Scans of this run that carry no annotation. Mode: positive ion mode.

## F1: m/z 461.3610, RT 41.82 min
289.0938 Th / 100
303.0792 Th / 71
141.0479 Th / 63
155.0631 Th / 43
307.1636 Th / 37
99.0642 Th / 31
321.1829 Th / 28
85.0944 Th / 26
148.9797 Th / 7
83.0780 Th / 6
113.0508 Th / 5
167.0188 Th / 3
97.0840 Th / 3
443.2956 Th / 2
287.7758 Th / 2

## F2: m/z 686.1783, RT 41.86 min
355.0682 Th / 100
285.0082 Th / 46
359.0270 Th / 41
341.0161 Th / 33
299.0607 Th / 32
361.0245 Th / 31
281.0500 Th / 28
223.0628 Th / 27
225.0421 Th / 27
149.0441 Th / 22
343.0143 Th / 22
221.0826 Th / 20
357.0653 Th / 19
360.0284 Th / 15
431.0840 Th / 10
356.0685 Th / 9
429.0860 Th / 8
342.0146 Th / 7

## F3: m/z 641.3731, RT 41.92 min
194.9711 Th / 100
517.4536 Th / 66
623.3295 Th / 45
456.5060 Th / 25
624.6001 Th / 25
283.2652 Th / 18
578.5737 Th / 15
577.7797 Th / 13
583.4003 Th / 13
606.6175 Th / 13
605.7638 Th / 11
609.6101 Th / 11
585.4326 Th / 11
369.3097 Th / 9
623.9798 Th / 7
341.2556 Th / 7
560.4663 Th / 7
455.6730 Th / 7

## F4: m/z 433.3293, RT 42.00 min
275.0235 Th / 100
289.0746 Th / 98
141.0712 Th / 65
127.0555 Th / 59
320.8825 Th / 41
85.0914 Th / 33
293.1219 Th / 30
322.9577 Th / 30
148.9646 Th / 26
307.1490 Th / 21
99.1249 Th / 15
415.3063 Th / 10
416.3894 Th / 5
318.8880 Th / 5
208.8788 Th / 4
210.9877 Th / 4
275.7591 Th / 4
373.1562 Th / 4

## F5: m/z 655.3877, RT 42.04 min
195.0067 Th / 100
637.6083 Th / 54
592.4566 Th / 48
636.6791 Th / 43
599.4813 Th / 41
574.6822 Th / 37
638.5518 Th / 36
595.3745 Th / 30
341.2736 Th / 25
342.2766 Th / 23
619.4786 Th / 23
397.3076 Th / 23
229.0920 Th / 23
343.3479 Th / 21
451.0324 Th / 21
567.5747 Th / 19
470.3851 Th / 18
337.2843 Th / 18

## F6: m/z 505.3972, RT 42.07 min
487.4809 Th / 100
488.3445 Th / 75
460.3599 Th / 71
459.5296 Th / 16
283.1596 Th / 13
442.4035 Th / 13
496.9535 Th / 12
445.5235 Th / 12
417.2193 Th / 11
469.5151 Th / 9
156.1552 Th / 8
486.7919 Th / 8
375.4607 Th / 8
308.3400 Th / 8
489.1834 Th / 7
413.8524 Th / 7
135.1176 Th / 6
448.4621 Th / 6

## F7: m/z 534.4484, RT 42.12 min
516.4191 Th / 100
489.4024 Th / 91
517.3652 Th / 32
446.3561 Th / 16
488.6744 Th / 16
473.8698 Th / 15
479.1801 Th / 13
433.3061 Th / 12
471.3682 Th / 11
498.3444 Th / 11
461.3397 Th / 11
499.3398 Th / 10
347.2711 Th / 9
490.9678 Th / 9
404.2874 Th / 9
279.2920 Th / 9
458.3767 Th / 9
476.2375 Th / 7

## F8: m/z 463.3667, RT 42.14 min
446.1424 Th / 100
290.1136 Th / 95
305.1559 Th / 93
291.1405 Th / 92
304.2026 Th / 83
141.0457 Th / 76
445.3133 Th / 65
156.1158 Th / 58
351.2292 Th / 54
155.0911 Th / 51
142.0477 Th / 46
289.1613 Th / 44
309.2294 Th / 38
99.1011 Th / 37
308.2813 Th / 28
303.2117 Th / 27
323.2455 Th / 25
295.0752 Th / 24

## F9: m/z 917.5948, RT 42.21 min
799.5273 Th / 100
219.0854 Th / 47
564.4299 Th / 41
612.6154 Th / 31
629.7089 Th / 29
470.4692 Th / 29
899.7942 Th / 28
743.6702 Th / 23
742.4814 Th / 23
772.5378 Th / 20
857.5948 Th / 17
686.5161 Th / 17
798.6733 Th / 16
469.4616 Th / 14
346.2117 Th / 13
732.7388 Th / 12
648.4136 Th / 12
831.8129 Th / 11

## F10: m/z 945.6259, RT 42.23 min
624.5272 Th / 100
362.2443 Th / 37
279.1263 Th / 26
219.1600 Th / 22
799.4575 Th / 19
261.0992 Th / 13
826.6270 Th / 11
927.5581 Th / 9
783.6953 Th / 8
580.4163 Th / 7
725.6819 Th / 7
787.7162 Th / 6
564.4052 Th / 5
526.1217 Th / 5
742.5277 Th / 4
470.1646 Th / 4
860.8032 Th / 4
844.4664 Th / 4

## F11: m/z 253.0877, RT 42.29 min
235.1556 Th / 100
210.9894 Th / 89
195.0274 Th / 72
217.2184 Th / 22
193.1107 Th / 16
207.2549 Th / 16
197.1205 Th / 8
179.1642 Th / 8
236.0826 Th / 8
169.0488 Th / 7
177.1358 Th / 5
109.0953 Th / 5
165.0762 Th / 5
155.1063 Th / 4
189.1254 Th / 4
137.1261 Th / 3
151.1868 Th / 3
141.1082 Th / 3

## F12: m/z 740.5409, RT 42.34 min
695.4801 Th / 100
647.5625 Th / 20
599.6716 Th / 11
722.5734 Th / 7
639.4973 Th / 7
681.6001 Th / 4
377.2892 Th / 4
696.4584 Th / 3
364.2931 Th / 2
642.5203 Th / 2
697.4270 Th / 2
376.3253 Th / 2
648.4126 Th / 2
723.6343 Th / 2
621.5164 Th / 2
677.5845 Th / 2
604.7454 Th / 1
211.0873 Th / 1

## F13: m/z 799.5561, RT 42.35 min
184.0723 Th / 100
219.1730 Th / 61
363.1774 Th / 37
193.0363 Th / 28
234.1596 Th / 20
307.1148 Th / 15
185.0762 Th / 8
219.1359 Th / 7
525.2809 Th / 6
163.1100 Th / 5
616.4911 Th / 3
189.1265 Th / 3
124.9990 Th / 3
581.3426 Th / 3
469.2179 Th / 2
207.9964 Th / 2
206.1658 Th / 2
327.2520 Th / 2

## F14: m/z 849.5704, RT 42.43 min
767.5461 Th / 100
831.6953 Th / 82
789.7360 Th / 38
790.4684 Th / 37
762.3042 Th / 36
654.5894 Th / 27
564.4229 Th / 22
804.5797 Th / 22
653.6689 Th / 22
773.4320 Th / 18
791.7090 Th / 18
605.6416 Th / 18
298.9674 Th / 17
817.4508 Th / 16
775.7489 Th / 16
719.0769 Th / 15
565.2627 Th / 13
650.3792 Th / 13

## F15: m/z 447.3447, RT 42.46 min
289.0800 Th / 100
141.0537 Th / 59
307.1350 Th / 26
85.0904 Th / 14
99.0866 Th / 12
148.9216 Th / 10
289.9246 Th / 2
431.1677 Th / 1

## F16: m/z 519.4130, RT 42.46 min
501.4528 Th / 100
474.3656 Th / 54
502.5558 Th / 32
459.3254 Th / 27
500.5721 Th / 22
503.2826 Th / 17
473.4050 Th / 17
194.9874 Th / 16
389.2742 Th / 14
461.1536 Th / 12
392.3331 Th / 11
457.7633 Th / 10
443.2961 Th / 10
313.1501 Th / 10
281.0328 Th / 9
299.3570 Th / 9
282.2112 Th / 9
404.4033 Th / 8

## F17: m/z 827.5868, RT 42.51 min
583.5121 Th / 100
542.2661 Th / 29
324.2649 Th / 27
782.5940 Th / 26
361.2319 Th / 16
767.5229 Th / 8
496.3062 Th / 8
768.5555 Th / 6
809.6289 Th / 5
781.9056 Th / 4
441.3419 Th / 3
269.1433 Th / 2
642.6365 Th / 2
584.5423 Th / 2
769.6466 Th / 2
541.1298 Th / 2
268.2521 Th / 1
287.2064 Th / 1

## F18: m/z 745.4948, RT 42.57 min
194.9196 Th / 100
551.5644 Th / 83
573.5306 Th / 43
591.5288 Th / 6
489.3170 Th / 6
727.4865 Th / 3
507.3942 Th / 3
415.3057 Th / 3
176.9084 Th / 2
552.5453 Th / 2
604.6879 Th / 1
184.1073 Th / 1

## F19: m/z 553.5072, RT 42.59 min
240.2263 Th / 100
239.2062 Th / 94
241.2799 Th / 21
313.2347 Th / 15
222.2527 Th / 12
221.2228 Th / 11
123.0735 Th / 10
137.1430 Th / 8
124.0727 Th / 7
151.0485 Th / 5
125.1550 Th / 5
298.2903 Th / 4
138.1581 Th / 4
535.6187 Th / 4
152.0674 Th / 3
139.1024 Th / 3
296.3572 Th / 3
297.3579 Th / 3

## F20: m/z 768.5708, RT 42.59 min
551.5000 Th / 100
198.9730 Th / 64
313.2721 Th / 15
239.2357 Th / 9
184.0723 Th / 9
216.9837 Th / 6
95.0852 Th / 6
511.2373 Th / 5
489.2562 Th / 5
109.1006 Th / 4
512.2415 Th / 3
199.9767 Th / 3
490.2583 Th / 3
123.1160 Th / 3
301.2099 Th / 2
97.1008 Th / 2
437.2014 Th / 2
302.2117 Th / 1

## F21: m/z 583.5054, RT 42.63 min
279.1902 Th / 100
565.5535 Th / 71
491.5374 Th / 29
509.5529 Th / 26
269.1376 Th / 21
285.1798 Th / 20
520.3996 Th / 16
203.1980 Th / 13
277.3203 Th / 12
547.5009 Th / 11
525.4452 Th / 8
267.1540 Th / 8
425.4090 Th / 8
189.1728 Th / 7
411.4823 Th / 7
271.2061 Th / 7
299.2456 Th / 7
281.2484 Th / 7

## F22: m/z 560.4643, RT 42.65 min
461.3716 Th / 100
542.4396 Th / 46
560.4617 Th / 22
543.4827 Th / 17
515.3673 Th / 16
361.2783 Th / 14
497.3562 Th / 14
430.3842 Th / 7
265.2024 Th / 6
273.1931 Th / 6
502.4598 Th / 5
479.4088 Th / 5
501.3555 Th / 5
195.1481 Th / 4
484.2639 Th / 4
524.4398 Th / 4
481.4256 Th / 3
439.3777 Th / 3

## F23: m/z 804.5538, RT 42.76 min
183.9828 Th / 100
703.5081 Th / 41
221.9373 Th / 39
619.5719 Th / 23
564.2979 Th / 10
786.5619 Th / 8
605.5542 Th / 8
583.6173 Th / 8
463.2712 Th / 3
745.5804 Th / 3
494.3984 Th / 2
418.4160 Th / 2
503.1098 Th / 2
772.6671 Th / 2
741.1582 Th / 2
704.5774 Th / 1
429.1418 Th / 1
444.2922 Th / 1

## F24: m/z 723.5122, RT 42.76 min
540.4719 Th / 100
146.9810 Th / 42
184.0721 Th / 25
148.9967 Th / 11
500.4823 Th / 9
287.3482 Th / 5
444.9334 Th / 5
486.4353 Th / 5
469.3733 Th / 4
482.9437 Th / 4
701.3571 Th / 4
122.0143 Th / 4
417.7053 Th / 4
111.0009 Th / 4

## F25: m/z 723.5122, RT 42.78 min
664.4952 Th / 100
597.5475 Th / 15
705.5714 Th / 6
665.5481 Th / 5
552.5776 Th / 4
364.2194 Th / 4
540.5228 Th / 4
625.5704 Th / 4
706.5620 Th / 3
365.3535 Th / 3
660.6234 Th / 2
593.4343 Th / 2
599.5850 Th / 1
582.5168 Th / 1
678.6219 Th / 1
608.4446 Th / 1
635.4724 Th / 1

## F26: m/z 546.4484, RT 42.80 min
447.3192 Th / 100
529.3758 Th / 68
528.3154 Th / 39
501.2960 Th / 12
483.3590 Th / 10
361.3508 Th / 7
486.6674 Th / 6
465.3269 Th / 5
530.0096 Th / 4
458.3667 Th / 4
537.9354 Th / 4
484.1450 Th / 4
295.2062 Th / 3
403.1829 Th / 3
341.2217 Th / 3
534.8876 Th / 3
488.5452 Th / 3
487.4400 Th / 3

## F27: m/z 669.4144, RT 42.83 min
611.4274 Th / 100
613.2516 Th / 47
651.4778 Th / 24
544.5352 Th / 22
564.1675 Th / 19
606.5669 Th / 17
504.1863 Th / 13
571.5690 Th / 13
624.4826 Th / 12
484.3193 Th / 12
623.7589 Th / 10
605.7685 Th / 9
431.2621 Th / 8
650.5788 Th / 8
563.4603 Th / 7
481.4748 Th / 7
579.3938 Th / 6
195.1014 Th / 6

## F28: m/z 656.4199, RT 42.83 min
500.2403 Th / 100
556.3022 Th / 76
499.2371 Th / 35
612.3646 Th / 19
555.2996 Th / 14
444.1777 Th / 4
443.1750 Th / 2
611.3575 Th / 1

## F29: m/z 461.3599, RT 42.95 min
289.1262 Th / 100
303.0662 Th / 94
155.0590 Th / 57
141.0685 Th / 56
307.1284 Th / 31
99.0869 Th / 26
85.0873 Th / 24
321.2136 Th / 23
288.3560 Th / 9
148.9254 Th / 9
113.1190 Th / 7
83.0788 Th / 3
166.9523 Th / 2
443.3326 Th / 2
301.1358 Th / 2

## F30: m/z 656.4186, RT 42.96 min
499.2373 Th / 100
555.2996 Th / 67
611.3610 Th / 15
443.1741 Th / 4

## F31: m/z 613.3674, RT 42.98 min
501.2437 Th / 100
500.2403 Th / 49
445.1811 Th / 31
444.1777 Th / 24
499.2362 Th / 6
443.1744 Th / 5
557.3054 Th / 5
388.1164 Th / 5
389.1206 Th / 4
368.1487 Th / 1
556.3043 Th / 1
387.1133 Th / 1

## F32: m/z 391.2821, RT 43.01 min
279.1240 Th / 100
148.9487 Th / 94
113.0679 Th / 27
166.9748 Th / 21
260.9926 Th / 19
373.3771 Th / 6
374.3919 Th / 2
289.1747 Th / 1
233.1263 Th / 1
123.1247 Th / 1

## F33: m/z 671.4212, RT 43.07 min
612.4624 Th / 100
626.3132 Th / 75
573.4658 Th / 36
613.4797 Th / 34
652.9075 Th / 23
653.5996 Th / 20
611.4387 Th / 19
654.3777 Th / 18
445.3051 Th / 10
635.6003 Th / 9
541.4745 Th / 9
615.3074 Th / 9
595.4304 Th / 9
195.0342 Th / 7
607.9724 Th / 7
483.4591 Th / 6
385.2730 Th / 6
636.5516 Th / 6

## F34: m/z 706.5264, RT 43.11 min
183.9620 Th / 100
184.9527 Th / 25
185.9838 Th / 12
688.5856 Th / 4
661.3595 Th / 2

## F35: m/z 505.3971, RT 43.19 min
487.4186 Th / 100
460.4760 Th / 91
488.4359 Th / 88
497.0476 Th / 20
283.1268 Th / 20
442.3668 Th / 17
445.4839 Th / 16
281.0432 Th / 15
486.5059 Th / 15
417.2071 Th / 15
489.2211 Th / 14
447.3709 Th / 13
441.4266 Th / 12
470.3414 Th / 12
421.2039 Th / 9
431.3747 Th / 9
459.4412 Th / 9
449.2584 Th / 9

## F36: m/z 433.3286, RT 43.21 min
289.0791 Th / 100
275.0794 Th / 96
141.0212 Th / 64
127.0152 Th / 56
320.8858 Th / 35
85.0382 Th / 28
307.1298 Th / 26
293.1067 Th / 25
322.8669 Th / 23
148.9066 Th / 20
99.0630 Th / 16
415.4024 Th / 14
388.2536 Th / 6
318.9270 Th / 5
321.8990 Th / 4
287.8300 Th / 4
209.0150 Th / 4
238.9795 Th / 3

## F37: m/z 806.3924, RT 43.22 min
184.0274 Th / 100
194.9726 Th / 42
704.5631 Th / 32
221.9862 Th / 29
184.9934 Th / 16
788.7657 Th / 11
621.6228 Th / 11
705.5640 Th / 11
195.9848 Th / 7
584.6176 Th / 7
787.7194 Th / 7
223.0407 Th / 5
565.3310 Th / 5
719.6039 Th / 3
703.5386 Th / 3
606.6282 Th / 3
566.4273 Th / 2
747.6149 Th / 2

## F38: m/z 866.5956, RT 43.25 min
681.5809 Th / 100
726.5813 Th / 39
609.5947 Th / 28
258.0554 Th / 25
848.5793 Th / 23
593.6024 Th / 20
765.6589 Th / 20
803.6646 Th / 15
834.6638 Th / 13
768.4678 Th / 12
565.1884 Th / 11
536.2312 Th / 10
808.7209 Th / 10
779.5839 Th / 10
627.7186 Th / 10
849.5306 Th / 9
478.2424 Th / 8
806.5599 Th / 8

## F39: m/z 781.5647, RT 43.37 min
184.0156 Th / 100
763.5707 Th / 74
221.9657 Th / 21
723.6816 Th / 21
184.9606 Th / 19
722.6575 Th / 19
718.7693 Th / 17
762.8734 Th / 15
551.6165 Th / 12
681.5730 Th / 12
543.2983 Th / 12
721.6250 Th / 11
680.7180 Th / 11
525.3419 Th / 11
609.6691 Th / 10
419.3527 Th / 9
707.4899 Th / 9
640.7072 Th / 8

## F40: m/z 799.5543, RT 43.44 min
184.0722 Th / 100
219.1729 Th / 31
363.1774 Th / 22
193.0359 Th / 15
234.1600 Th / 11
307.1140 Th / 10
185.0767 Th / 9
604.5334 Th / 6
219.1346 Th / 5
99.1351 Th / 4
525.2793 Th / 4
375.8584 Th / 3
435.6944 Th / 3
202.1026 Th / 3
707.0637 Th / 3
152.0616 Th / 3
103.9024 Th / 3
260.2938 Th / 3

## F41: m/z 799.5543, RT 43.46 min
743.5941 Th / 100
627.6981 Th / 86
581.3989 Th / 78
781.7572 Th / 60
614.6796 Th / 58
604.6880 Th / 52
363.2137 Th / 32
184.0493 Th / 31
628.6554 Th / 31
525.4324 Th / 30
552.6414 Th / 29
740.7495 Th / 18
687.4839 Th / 17
658.5720 Th / 17
782.5007 Th / 16
739.2611 Th / 15
600.6029 Th / 13
781.0846 Th / 13

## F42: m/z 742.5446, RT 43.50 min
683.5297 Th / 100
724.5570 Th / 54
184.0558 Th / 41
697.4844 Th / 40
601.5732 Th / 33
351.3021 Th / 22
644.5751 Th / 20
725.6040 Th / 18
696.5522 Th / 13
682.8624 Th / 11
699.4413 Th / 11
392.3864 Th / 10
641.5732 Th / 8
684.5948 Th / 7
649.4355 Th / 7
379.2879 Th / 7
645.6545 Th / 6
353.3463 Th / 6

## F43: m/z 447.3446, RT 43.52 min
289.0923 Th / 100
141.0988 Th / 68
307.2112 Th / 32
99.0811 Th / 15
149.0109 Th / 8
431.2208 Th / 2
287.2455 Th / 1

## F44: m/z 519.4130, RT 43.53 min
501.4827 Th / 100
474.4193 Th / 86
502.3823 Th / 35
500.5253 Th / 30
503.1596 Th / 24
281.0275 Th / 24
473.5291 Th / 22
459.4524 Th / 15
438.4489 Th / 14
483.4351 Th / 10
475.2766 Th / 9
507.8336 Th / 9
445.4244 Th / 9
391.3682 Th / 9
429.2415 Th / 9
456.2848 Th / 9
420.3010 Th / 8
484.3146 Th / 8

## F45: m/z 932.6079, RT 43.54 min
286.9890 Th / 100
287.9919 Th / 15
305.0000 Th / 4
268.9791 Th / 3
770.4787 Th / 2
486.2071 Th / 2
648.2552 Th / 2
647.2618 Th / 1
441.9792 Th / 1
375.2192 Th / 1
468.3997 Th / 1
846.3684 Th / 1
97.0810 Th / 1
347.3550 Th / 1
514.6604 Th / 1
628.4594 Th / 1
748.0078 Th / 1
634.1647 Th / 1

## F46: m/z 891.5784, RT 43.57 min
873.6317 Th / 100
628.6390 Th / 83
706.6902 Th / 68
219.1410 Th / 55
799.6006 Th / 51
833.8142 Th / 49
631.6066 Th / 39
640.4353 Th / 37
831.5604 Th / 35
793.5956 Th / 32
564.4681 Th / 31
874.6307 Th / 31
629.5198 Th / 29
743.2739 Th / 26
844.8434 Th / 26
617.4503 Th / 25
596.3511 Th / 22
607.1767 Th / 19

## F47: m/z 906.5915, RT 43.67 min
848.6830 Th / 100
429.1280 Th / 99
601.7069 Th / 86
646.6556 Th / 57
888.8119 Th / 52
843.8160 Th / 41
355.1119 Th / 41
889.7828 Th / 38
341.0595 Th / 36
870.6713 Th / 34
591.4150 Th / 33
721.7363 Th / 29
633.7551 Th / 26
618.6381 Th / 23
885.8149 Th / 22
789.7140 Th / 20
652.3076 Th / 20
819.6567 Th / 20

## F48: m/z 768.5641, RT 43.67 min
551.5003 Th / 100
184.0723 Th / 15
313.2725 Th / 12
239.2358 Th / 5
198.9734 Th / 4
627.5317 Th / 2
95.0852 Th / 2
109.1009 Th / 1
123.1160 Th / 1

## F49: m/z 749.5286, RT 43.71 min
577.5325 Th / 100
183.9562 Th / 96
578.6265 Th / 95
731.5338 Th / 74
576.4315 Th / 30
690.6047 Th / 26
732.3118 Th / 24
691.6602 Th / 24
623.5902 Th / 23
365.3387 Th / 20
650.4093 Th / 20
713.8076 Th / 17
185.0549 Th / 14
385.3672 Th / 13
390.3281 Th / 12
705.1776 Th / 11
564.5914 Th / 11
689.6704 Th / 10

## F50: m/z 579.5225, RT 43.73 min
266.2655 Th / 100
265.2644 Th / 71
240.2166 Th / 45
239.2054 Th / 37
267.2800 Th / 33
248.2302 Th / 23
505.5567 Th / 23
323.3198 Th / 20
322.3083 Th / 19
247.2215 Th / 17
504.5456 Th / 15
241.1936 Th / 13
135.0920 Th / 12
137.0915 Th / 10
321.3332 Th / 9
151.1158 Th / 8
123.0956 Th / 6
165.1433 Th / 6

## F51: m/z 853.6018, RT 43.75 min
609.5925 Th / 100
808.5272 Th / 24
350.3343 Th / 12
324.2935 Th / 12
568.3400 Th / 12
542.3411 Th / 11
361.3649 Th / 9
387.3878 Th / 7
522.4142 Th / 3
835.6055 Th / 2
496.3758 Th / 2
668.6068 Th / 2
610.3871 Th / 2
441.3202 Th / 1
793.6508 Th / 1
823.5912 Th / 1
809.5103 Th / 1
536.2026 Th / 1

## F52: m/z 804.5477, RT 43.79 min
183.9932 Th / 100
619.5720 Th / 19
786.6560 Th / 12
560.5007 Th / 5
605.5972 Th / 4
444.3212 Th / 4
785.9502 Th / 3
759.4562 Th / 3
519.2704 Th / 2
550.3121 Th / 2
494.3872 Th / 2
745.5984 Th / 2
559.6022 Th / 2
787.7148 Th / 1
703.4987 Th / 1
632.6029 Th / 1
583.6058 Th / 1
568.3875 Th / 1

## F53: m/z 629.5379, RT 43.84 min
342.2961 Th / 100
343.2885 Th / 51
341.2864 Th / 49
270.1969 Th / 7
269.1888 Th / 5
344.2958 Th / 4
203.2508 Th / 3
611.5540 Th / 3
345.2548 Th / 2
204.1238 Th / 2
271.1761 Th / 2
396.4030 Th / 2
566.5566 Th / 2
340.0426 Th / 2
397.3964 Th / 1
395.4544 Th / 1
174.9533 Th / 1
326.2881 Th / 1

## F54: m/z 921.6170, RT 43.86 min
626.5282 Th / 100
625.5537 Th / 77
624.6221 Th / 16
903.8990 Th / 14
581.5013 Th / 14
889.8175 Th / 9
863.6394 Th / 9
800.6461 Th / 9
220.1892 Th / 9
861.5679 Th / 9
566.5596 Th / 9
904.9666 Th / 7
266.0463 Th / 7
525.3250 Th / 7
623.8557 Th / 6
745.0902 Th / 5
219.2605 Th / 5
540.3565 Th / 5

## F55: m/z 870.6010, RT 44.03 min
577.5665 Th / 100
685.6835 Th / 32
653.7245 Th / 23
852.6776 Th / 14
812.6992 Th / 10
810.5647 Th / 10
652.7017 Th / 8
184.0422 Th / 7
651.6135 Th / 6
625.6345 Th / 5
811.6027 Th / 5
825.6270 Th / 4
853.9210 Th / 4
626.5995 Th / 4
564.3690 Th / 4
807.5237 Th / 4
586.0419 Th / 3
753.5140 Th / 3

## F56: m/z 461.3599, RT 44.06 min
289.0533 Th / 100
303.0831 Th / 95
141.0712 Th / 64
155.0642 Th / 60
99.0578 Th / 28
307.1278 Th / 25
321.1565 Th / 24
85.1143 Th / 22
148.9615 Th / 12
113.0540 Th / 7
443.3426 Th / 4
287.8273 Th / 3
416.3766 Th / 1
167.0239 Th / 1

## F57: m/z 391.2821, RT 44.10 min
148.9579 Th / 100
279.0795 Th / 96
113.0887 Th / 33
260.9914 Th / 22
166.9669 Th / 21
373.2616 Th / 7
233.0978 Th / 2
374.3220 Th / 2
346.1565 Th / 2
329.2615 Th / 1
333.2915 Th / 1
328.2361 Th / 1
345.2198 Th / 1

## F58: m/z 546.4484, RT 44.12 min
447.3036 Th / 100
529.4091 Th / 67
528.4223 Th / 56
483.3208 Th / 26
501.3933 Th / 18
465.4085 Th / 13
486.3551 Th / 7
441.2994 Th / 7
255.1498 Th / 7
527.2312 Th / 5
361.3284 Th / 5
511.3609 Th / 4
510.4542 Th / 4
123.0734 Th / 4
459.4726 Th / 4
500.4113 Th / 4
211.0807 Th / 4
448.2738 Th / 4

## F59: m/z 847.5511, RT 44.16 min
675.7117 Th / 100
662.7733 Th / 100
802.6333 Th / 96
829.7822 Th / 95
565.4204 Th / 87
603.6122 Th / 77
652.6643 Th / 73
195.0291 Th / 69
563.2349 Th / 41
811.5902 Th / 38
576.5558 Th / 35
787.5714 Th / 33
661.5593 Th / 32
784.5336 Th / 30
562.1321 Th / 30
184.0516 Th / 28
789.7461 Th / 27
766.6315 Th / 26

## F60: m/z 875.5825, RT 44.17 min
219.1731 Th / 100
307.1141 Th / 28
793.4899 Th / 20
363.1770 Th / 13
217.1566 Th / 12
184.0726 Th / 11
209.1158 Th / 11
346.1747 Th / 10
362.1746 Th / 8
198.9735 Th / 8
234.1622 Th / 6
783.4978 Th / 6
530.3165 Th / 5
214.8916 Th / 5
669.2852 Th / 5
865.9359 Th / 5
193.1536 Th / 5

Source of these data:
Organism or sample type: Mus musculus
Acquired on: LTQ Orbitrap Velos Pro
Preparation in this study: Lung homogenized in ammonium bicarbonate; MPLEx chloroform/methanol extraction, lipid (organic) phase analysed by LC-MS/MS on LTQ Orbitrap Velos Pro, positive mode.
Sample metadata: method: lipidomics LC-MS/MS positive mode, LTQ Orbitrap Velos Pro; time: 1 days; material: lung
Study: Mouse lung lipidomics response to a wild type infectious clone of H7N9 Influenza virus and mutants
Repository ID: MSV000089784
